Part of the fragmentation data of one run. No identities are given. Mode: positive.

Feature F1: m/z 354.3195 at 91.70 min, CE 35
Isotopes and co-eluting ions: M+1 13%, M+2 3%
  313.173: 1000
  331.123: 493
  336.217: 119

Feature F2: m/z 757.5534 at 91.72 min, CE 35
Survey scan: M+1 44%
  501.526: 1000
  738.400: 951
  479.426: 950
  739.410: 949
  497.469: 829
  496.453: 702
  721.745: 538
  712.255: 416
  652.711: 398
  577.457: 380
  457.529: 362
  502.729: 328
  573.362: 310
  441.316: 300
  610.214: 294
  711.327: 242
  447.446: 242
  627.972: 242
  519.385: 242
  677.256: 227
  697.595: 225
  357.295: 224
  669.981: 207
  611.173: 190
  559.460: 189
  493.249: 172
  558.567: 172
  452.457: 155

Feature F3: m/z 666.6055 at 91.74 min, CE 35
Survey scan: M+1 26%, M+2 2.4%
  649.412: 1000
  648.491: 821
  602.321: 329
  536.298: 259
  520.490: 240
  555.239: 230
  496.376: 209
  518.489: 205
  492.924: 170
  461.716: 159
  449.922: 150
  644.741: 150
  465.302: 139
  521.241: 130
  620.189: 130
  357.126: 129
  590.330: 120
  650.376: 119
  537.427: 110
  564.274: 110
  271.326: 109
  531.275: 109
  572.339: 109
  301.063: 109
  610.401: 99
  333.052: 99
  263.926: 89
  391.441: 89

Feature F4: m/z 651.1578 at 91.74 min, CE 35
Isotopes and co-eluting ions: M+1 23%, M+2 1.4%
  271.136: 1000
  519.185: 543
  565.131: 70
  433.083: 59

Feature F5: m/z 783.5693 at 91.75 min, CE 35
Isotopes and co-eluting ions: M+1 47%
  767.316: 1000
  559.649: 972
  753.406: 887
  768.979: 640
  644.503: 585
  604.928: 501
  283.107: 500
  602.450: 473
  675.626: 416
  638.362: 389
  722.261: 389
  487.655: 333
  272.301: 333
  435.169: 307
  593.459: 305
  714.666: 290
  439.159: 277
  749.005: 277
  729.424: 249
  657.543: 249
  406.991: 221

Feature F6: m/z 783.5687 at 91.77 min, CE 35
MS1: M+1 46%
  766.644: 1000
  503.488: 834
  501.500: 499
  744.030: 334
  552.493: 302
  724.597: 220
  640.714: 217
  643.435: 192
  519.620: 192
  657.214: 192
  545.196: 167
  608.657: 166
  655.596: 154
  322.392: 153
  413.371: 141
  691.431: 141
  645.214: 128
  727.863: 128
  626.796: 127
  523.879: 127
  765.769: 115

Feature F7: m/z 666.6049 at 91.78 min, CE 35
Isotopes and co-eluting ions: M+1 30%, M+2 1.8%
  648.349: 1000
  605.676: 577
  637.538: 306
  546.886: 295
  642.653: 278
  585.480: 272
  565.713: 254
  592.920: 203
  607.601: 203
  288.213: 193
  622.407: 182
  412.505: 180
  478.655: 178
  545.148: 178
  518.559: 178
  653.232: 154
  651.776: 153
  525.536: 152
  457.424: 140
  395.666: 139
  406.356: 139
  227.179: 139
  383.975: 139
  308.997: 115
  624.538: 114

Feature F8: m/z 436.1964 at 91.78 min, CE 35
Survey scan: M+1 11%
  376.215: 1000
  418.284: 175
  298.146: 43

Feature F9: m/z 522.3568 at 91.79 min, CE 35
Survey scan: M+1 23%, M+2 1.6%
  505.517: 1000
  504.448: 817
  184.043: 544
  184.991: 65
  419.255: 49

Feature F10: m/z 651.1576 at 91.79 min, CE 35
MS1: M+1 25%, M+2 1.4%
  271.106: 1000
  519.135: 651
  632.306: 60
  433.107: 60
  633.487: 55
  618.352: 46
  403.228: 45

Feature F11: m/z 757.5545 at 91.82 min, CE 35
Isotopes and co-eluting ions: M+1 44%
  281.113: 1000
  501.551: 775
  739.398: 519
  497.509: 330
  479.430: 219
  519.263: 208
  740.440: 194
  579.381: 165
  503.149: 154
  683.425: 144
  498.666: 142
  712.371: 131
  587.216: 124
  699.371: 118
  593.493: 113
  684.598: 112
  574.324: 97
  694.767: 95
  732.348: 95
  298.958: 94
  487.708: 88
  623.636: 83
  673.620: 83
  341.289: 83
  493.075: 71
  617.485: 67
  553.536: 65
  573.617: 59

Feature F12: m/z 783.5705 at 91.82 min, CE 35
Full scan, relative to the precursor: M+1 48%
  501.469: 1000
  766.390: 999
  765.629: 975
  529.998: 789
  663.128: 657
  725.690: 605
  656.486: 527
  434.029: 470
  600.505: 454
  621.667: 395
  383.366: 368
  642.416: 342
  729.369: 314
  519.063: 293
  638.170: 289
  517.425: 289
  739.250: 264
  441.035: 262
  483.476: 262
  751.473: 247
  565.234: 235
  597.467: 234
  768.243: 209
  304.319: 209
  479.368: 183
  655.424: 183

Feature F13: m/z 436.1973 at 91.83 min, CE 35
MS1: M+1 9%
  376.224: 1000
  418.266: 207

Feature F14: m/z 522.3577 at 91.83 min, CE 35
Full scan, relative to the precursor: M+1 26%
  505.498: 1000
  504.470: 782
  183.974: 532
  185.097: 72

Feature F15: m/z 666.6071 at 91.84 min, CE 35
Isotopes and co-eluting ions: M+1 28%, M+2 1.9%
  648.495: 1000
  566.330: 659
  394.853: 594
  582.692: 511
  613.326: 428
  222.987: 426
  470.386: 426
  574.386: 425
  287.165: 342
  634.433: 341
  632.552: 340
  636.472: 340
  610.478: 319
  415.677: 298
  575.318: 298
  588.307: 297
  296.155: 276
  608.559: 276
  607.208: 275
  533.484: 241
  568.819: 237
  485.023: 233
  388.280: 233
  440.367: 233
  332.246: 212

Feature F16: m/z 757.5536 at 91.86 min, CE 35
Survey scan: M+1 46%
  501.493: 1000
  281.068: 668
  740.452: 506
  428.856: 503
  497.424: 474
  503.070: 316
  479.393: 302
  739.383: 213
  629.479: 189
  358.672: 99
  633.650: 99
  659.766: 74
  465.319: 74
  455.207: 74
  466.945: 69
  646.172: 65
  596.007: 65
  643.433: 60
  657.776: 59
  627.228: 59
  673.555: 57
  713.769: 54
  267.233: 54
  372.165: 54
  560.650: 54
  614.435: 54
  341.346: 49
  656.313: 49

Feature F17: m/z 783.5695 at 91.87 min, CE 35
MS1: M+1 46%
  462.165: 1000
  503.693: 906
  721.563: 696
  523.569: 606
  707.360: 513
  699.543: 511
  542.227: 454
  641.564: 427
  470.364: 422
  519.361: 392
  745.216: 391
  725.574: 365
  439.406: 361
  766.079: 361
  451.069: 331
  594.394: 306

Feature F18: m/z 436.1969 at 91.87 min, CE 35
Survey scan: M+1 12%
  376.232: 1000
  418.364: 206
  298.175: 41

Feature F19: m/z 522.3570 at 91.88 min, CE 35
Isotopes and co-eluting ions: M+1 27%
  505.516: 1000
  504.497: 451
  184.058: 443
  185.081: 85

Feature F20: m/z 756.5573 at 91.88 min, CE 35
  613.599: 1000
  738.106: 750
  714.042: 747
  738.707: 608
  737.290: 560
  527.530: 483
  562.337: 425
  724.294: 424
  496.315: 373
  637.472: 308
  573.961: 288
  726.742: 270
  669.600: 269
  415.256: 250
  555.097: 250
  581.696: 250
  459.107: 231
  277.180: 231
  658.367: 231
  653.606: 230
  725.525: 230
  710.062: 211
  503.858: 192
  497.932: 192
  378.406: 192
  416.788: 172
  413.143: 172

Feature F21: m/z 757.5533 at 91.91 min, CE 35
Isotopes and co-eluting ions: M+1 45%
  281.041: 1000
  501.369: 852
  739.661: 636
  502.941: 595
  497.344: 506
  740.566: 437
  479.496: 344
  628.514: 258
  415.170: 249
  563.179: 171
  398.668: 162
  429.251: 136
  719.906: 136
  519.432: 135
  573.582: 128
  527.842: 116
  326.741: 115
  442.366: 115
  512.416: 109
  700.060: 108
  500.160: 103
  379.194: 102
  302.169: 101
  439.319: 101
  695.329: 95
  604.649: 95
  713.176: 89
  249.101: 88

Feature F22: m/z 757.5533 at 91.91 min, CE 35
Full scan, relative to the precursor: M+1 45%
  281.163: 1000
  282.136: 934
  741.513: 690
  497.472: 658
  740.526: 601
  503.400: 374
  266.196: 348
  686.115: 333
  502.588: 307
  477.357: 281
  323.313: 254
  710.094: 254
  498.496: 227
  587.832: 213
  416.273: 200
  531.607: 200
  705.517: 187
  411.383: 162
  703.584: 160
  743.826: 160
  290.908: 160
  670.025: 160
  558.728: 148
  511.673: 146
  613.896: 146
  342.266: 138
  603.355: 120
  299.904: 120

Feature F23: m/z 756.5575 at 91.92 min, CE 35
  738.540: 1000
  737.442: 404
  502.830: 158
  625.248: 153
  696.112: 141
  712.678: 116
  614.158: 109
  447.678: 108
  701.683: 99
  551.482: 99
  332.239: 99
  613.414: 93
  285.173: 92
  688.583: 91
  636.598: 91
  681.654: 91
  632.021: 91
  640.381: 90
  728.701: 82
  328.052: 75
  337.365: 57

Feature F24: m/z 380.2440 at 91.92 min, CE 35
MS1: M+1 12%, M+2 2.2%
  344.978: 1000
  362.386: 925
  261.235: 524
  363.236: 484
  334.155: 266
  322.353: 259
  352.333: 233
  229.258: 226
  308.133: 216
  310.002: 186
  231.238: 175
  214.271: 150
  349.349: 134
  264.085: 126
  182.230: 108
  339.137: 108
  290.249: 100
  176.973: 100
  333.184: 93
  186.098: 83
  371.808: 83
  316.297: 74

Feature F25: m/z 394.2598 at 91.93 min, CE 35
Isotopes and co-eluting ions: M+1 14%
  243.229: 1000
  225.120: 928
  348.363: 455
  375.895: 444
  377.110: 428
  302.929: 398
  359.030: 319
  169.117: 219
  362.181: 209
  387.865: 185
  261.207: 158
  159.035: 110
  276.288: 99
  299.356: 94
  343.774: 90
  146.973: 84
  215.197: 84
  155.129: 79
  179.004: 79
  153.035: 78
  198.002: 74
  139.872: 63
  181.067: 57
  255.304: 57
  379.878: 57
  242.127: 52
  374.116: 47
  379.007: 42

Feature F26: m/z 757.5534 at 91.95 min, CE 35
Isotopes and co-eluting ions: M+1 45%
  281.169: 1000
  740.547: 829
  741.429: 800
  282.141: 478
  573.106: 408
  429.340: 338
  503.339: 278
  479.530: 278
  518.464: 268
  415.307: 256
  728.878: 221
  451.240: 186
  340.900: 186
  742.425: 174
  743.341: 163
  267.106: 163
  359.322: 163
  613.291: 163
  575.334: 162
  310.261: 153
  531.326: 151
  711.290: 151
  497.771: 139
  562.391: 139
  727.096: 139
  498.553: 139
  715.355: 139
  477.280: 139

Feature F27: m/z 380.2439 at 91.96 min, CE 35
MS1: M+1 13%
  344.969: 1000
  362.288: 987
  352.393: 349
  363.140: 259
  371.843: 205
  261.174: 164
  320.301: 149
  310.226: 139
  290.267: 133
  348.005: 133
  172.933: 118
  291.098: 88
  228.997: 87
  274.736: 72
  130.942: 72
  313.266: 67
  304.760: 67
  292.317: 67
  258.128: 67
  235.211: 61
  354.126: 61
  296.304: 56
  141.941: 51
  367.058: 51
  214.266: 46
  228.152: 46
  284.151: 46

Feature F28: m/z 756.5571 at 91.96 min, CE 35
  738.412: 1000
  737.647: 896
  613.878: 868
  743.752: 500
  613.247: 477
  719.899: 427
  385.360: 401
  614.819: 387
  609.294: 311
  740.323: 292
  567.887: 288
  726.905: 273
  463.269: 267
  706.829: 244
  558.650: 244
  508.381: 243
  643.318: 230
  270.209: 222
  657.565: 203
  709.104: 199

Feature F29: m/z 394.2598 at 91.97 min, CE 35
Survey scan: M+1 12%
  225.200: 1000
  243.095: 782
  376.332: 506
  348.395: 445
  345.281: 206
  261.248: 141
  303.317: 127
  299.211: 123
  377.409: 106
  359.056: 102
  363.257: 101
  215.221: 85
  201.255: 80
  366.429: 69
  385.864: 69
  253.017: 54
  285.259: 51
  337.314: 51
  277.939: 47
  130.936: 47
  375.388: 43
  174.995: 43

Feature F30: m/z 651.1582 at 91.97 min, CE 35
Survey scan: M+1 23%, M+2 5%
  271.060: 1000
  519.217: 719
  565.267: 54
  633.536: 51

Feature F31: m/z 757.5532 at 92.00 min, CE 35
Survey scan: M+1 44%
  281.130: 1000
  741.444: 999
  498.432: 443
  282.045: 379
  497.508: 358
  656.635: 275
  429.116: 263
  501.523: 252
  740.333: 241
  697.414: 201
  635.414: 194
  430.062: 190
  718.002: 180
  723.835: 172
  341.348: 169
  629.126: 158
  310.972: 147
  699.376: 147
  435.177: 137
  658.424: 137
  355.166: 127
  615.188: 126
  388.359: 126
  491.385: 126
  626.770: 116
  534.184: 106
  559.678: 105
  426.409: 105

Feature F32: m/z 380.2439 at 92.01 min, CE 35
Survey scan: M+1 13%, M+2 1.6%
  362.269: 1000
  345.144: 482
  334.376: 407
  261.156: 169
  211.864: 122
  365.850: 113
  310.817: 109
  303.060: 100
  376.383: 70
  243.284: 65
  363.272: 57
  231.270: 56
  177.980: 56
  278.033: 56
  223.047: 56
  250.059: 53
  207.096: 52
  225.146: 52
  209.964: 52
  329.199: 43
  254.121: 43

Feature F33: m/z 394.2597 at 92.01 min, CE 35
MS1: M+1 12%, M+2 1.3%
  243.272: 1000
  225.132: 916
  376.364: 605
  348.333: 439
  359.011: 258
  345.339: 212
  299.172: 181
  347.715: 181
  302.958: 177
  362.288: 174
  261.253: 168
  155.096: 90
  385.774: 77
  197.088: 76
  379.423: 59
  378.202: 56
  337.081: 49
  168.876: 49
  141.085: 45
  362.942: 45
  287.259: 42
  363.807: 42

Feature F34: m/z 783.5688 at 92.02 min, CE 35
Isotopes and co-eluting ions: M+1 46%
  767.586: 1000
  567.264: 587
  596.788: 426
  686.238: 240
  605.884: 217
  477.474: 207
  558.400: 197
  718.200: 196
  524.450: 196
  520.672: 186
  521.431: 174
  649.975: 163
  750.754: 163
  255.991: 153
  575.503: 144
  599.748: 142
  502.984: 142
  566.489: 142
  480.123: 141
  316.282: 130
  594.857: 120
  710.586: 120
  509.236: 120
  571.025: 120
  423.373: 119
  725.721: 108
  666.613: 98
  624.240: 87

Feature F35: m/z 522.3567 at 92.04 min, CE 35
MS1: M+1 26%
  504.437: 1000
  184.065: 340

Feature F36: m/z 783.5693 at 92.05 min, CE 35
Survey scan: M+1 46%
  765.253: 1000
  764.342: 589
  723.578: 371
  521.479: 362
  739.365: 252
  765.979: 237
  713.988: 219
  727.600: 205
  602.433: 205
  721.496: 193
  517.377: 192
  339.219: 181
  653.362: 169
  693.559: 168
  363.285: 168
  347.168: 168
  505.397: 156
  644.939: 145
  519.397: 144
  611.728: 144
  719.246: 132
  680.477: 132
  725.731: 132
  741.084: 120
  393.730: 120
  469.282: 120
  620.733: 113
  522.944: 108

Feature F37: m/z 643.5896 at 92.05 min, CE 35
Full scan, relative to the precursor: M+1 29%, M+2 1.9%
  625.464: 1000
  598.970: 271
  282.999: 222
  531.531: 189
  399.115: 188
  430.070: 180
  578.370: 178
  400.948: 178
  513.819: 149
  342.302: 148
  545.107: 139
  403.341: 129
  319.381: 128
  479.974: 128
  316.084: 119
  542.451: 119
  482.223: 118
  575.977: 118
  597.016: 109
  561.531: 109
  357.939: 99
  626.786: 99
  555.388: 98
  373.398: 89
  473.396: 88
  298.105: 79
  543.762: 69

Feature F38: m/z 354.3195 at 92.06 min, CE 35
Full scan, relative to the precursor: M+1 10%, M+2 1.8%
  313.291: 1000
  331.220: 466
  336.336: 98
  295.231: 68

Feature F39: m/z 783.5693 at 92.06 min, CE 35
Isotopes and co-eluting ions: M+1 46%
  567.545: 1000
  566.398: 912
  767.478: 764
  753.524: 598
  539.362: 553
  480.696: 532
  643.297: 467
  456.807: 447
  522.412: 443
  504.382: 404
  490.223: 383
  551.355: 383
  644.703: 382
  520.771: 340
  623.597: 340
  279.341: 319
  571.347: 298
  656.110: 276
  749.394: 276
  501.492: 258
  747.350: 257
  519.568: 255
  695.558: 254
  711.047: 233
  518.888: 212
  521.601: 190
  331.136: 170

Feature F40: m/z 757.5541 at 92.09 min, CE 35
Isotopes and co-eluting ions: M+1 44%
  739.608: 1000
  497.580: 817
  501.597: 657
  738.439: 451
  423.211: 312
  479.422: 290
  722.591: 257
  643.600: 237
  573.367: 227
  519.583: 205
  609.577: 205
  731.835: 205
  568.865: 195
  628.697: 173
  251.198: 172
  697.489: 154
  409.004: 152
  619.946: 140
  657.520: 140
  478.303: 140
  719.778: 140
  499.480: 135
  541.365: 129
  546.433: 119
  317.202: 118
  675.632: 118
  683.426: 107
  687.330: 107

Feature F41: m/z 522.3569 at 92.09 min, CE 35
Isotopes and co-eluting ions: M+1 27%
  504.509: 1000
  183.986: 321

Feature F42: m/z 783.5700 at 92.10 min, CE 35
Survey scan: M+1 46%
  765.385: 1000
  638.447: 490
  503.567: 438
  521.559: 354
  523.633: 310
  709.671: 257
  679.603: 208
  738.533: 207
  470.498: 195
  733.426: 195
  366.224: 195
  579.116: 183
  510.348: 171
  625.530: 171
  529.332: 158
  519.571: 158
  747.336: 146
  531.304: 145
  407.432: 134
  568.362: 134
  387.283: 134
  746.559: 134
  716.488: 123
  640.851: 122
  752.472: 109

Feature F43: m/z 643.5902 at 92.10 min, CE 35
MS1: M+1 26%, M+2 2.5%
  625.313: 1000
  583.250: 316
  514.595: 311
  626.357: 311
  524.181: 301
  474.802: 221
  340.753: 161
  598.030: 161
  518.297: 161
  608.289: 161
  475.433: 151
  470.227: 151
  555.467: 150
  627.272: 141
  454.974: 141
  200.903: 132
  390.102: 130
  293.367: 130
  578.887: 130
  462.823: 120
  513.497: 120
  643.595: 120
  429.979: 110
  487.520: 100
  525.456: 100
  342.954: 100
  439.795: 100
  477.365: 90

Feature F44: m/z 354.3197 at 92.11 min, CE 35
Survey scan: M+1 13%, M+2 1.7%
  313.270: 1000
  331.145: 489
  336.305: 172
  295.185: 56

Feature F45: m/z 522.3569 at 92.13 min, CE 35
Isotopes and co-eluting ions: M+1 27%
  504.428: 1000
  183.993: 317

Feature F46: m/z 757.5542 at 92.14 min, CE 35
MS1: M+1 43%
  501.487: 1000
  738.454: 619
  739.370: 580
  497.589: 400
  479.451: 397
  476.563: 292
  610.590: 283
  691.975: 275
  655.125: 186
  696.869: 186
  710.949: 177
  617.784: 160
  575.541: 159
  723.765: 151
  470.497: 133
  487.936: 124
  415.192: 124
  615.193: 115
  432.148: 115
  748.649: 115
  594.322: 115
  414.421: 106
  520.579: 106
  713.056: 106
  491.330: 97
  652.927: 97
  659.621: 97
  340.144: 97

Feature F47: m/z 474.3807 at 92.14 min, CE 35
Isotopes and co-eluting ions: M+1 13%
  456.529: 1000
  236.122: 114

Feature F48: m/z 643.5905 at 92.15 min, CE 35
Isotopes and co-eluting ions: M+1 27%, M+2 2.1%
  625.393: 1000
  590.158: 260
  579.508: 241
  537.694: 223
  555.420: 188
  602.173: 186
  439.866: 148
  599.803: 148
  495.443: 139
  372.125: 139
  315.070: 130
  520.503: 130
  607.340: 122
  508.964: 121
  281.261: 121
  615.272: 121
  484.867: 120
  585.135: 120
  339.951: 120
  509.870: 111
  229.149: 105
  542.368: 102
  608.687: 102
  437.423: 102
  274.176: 93
  464.498: 83

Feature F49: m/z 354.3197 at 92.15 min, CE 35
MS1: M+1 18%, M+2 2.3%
  313.299: 1000
  331.095: 535
  336.341: 115
  295.141: 66

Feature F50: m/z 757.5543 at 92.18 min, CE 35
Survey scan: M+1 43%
  738.537: 1000
  501.419: 704
  497.494: 662
  573.570: 453
  739.380: 253
  606.678: 192
  713.784: 183
  635.874: 148
  704.393: 140
  460.470: 131
  614.952: 131
  447.354: 122
  491.214: 122
  710.211: 122
  695.521: 113
  525.289: 113
  602.757: 105
  740.845: 105
  659.796: 105
  554.784: 99
  640.487: 89
  637.747: 87
  548.627: 78

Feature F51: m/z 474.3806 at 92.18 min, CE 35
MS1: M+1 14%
  456.436: 1000
  236.203: 105

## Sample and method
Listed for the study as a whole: Petroselinum crispum, blank sample
Acquired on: LTQ-FT (Thermo Fisher Scientific)
Run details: cultivar: Paramount; tissue: root; organism: Petroselinum crispum
Project: LC-MS analysis of parsley
Repository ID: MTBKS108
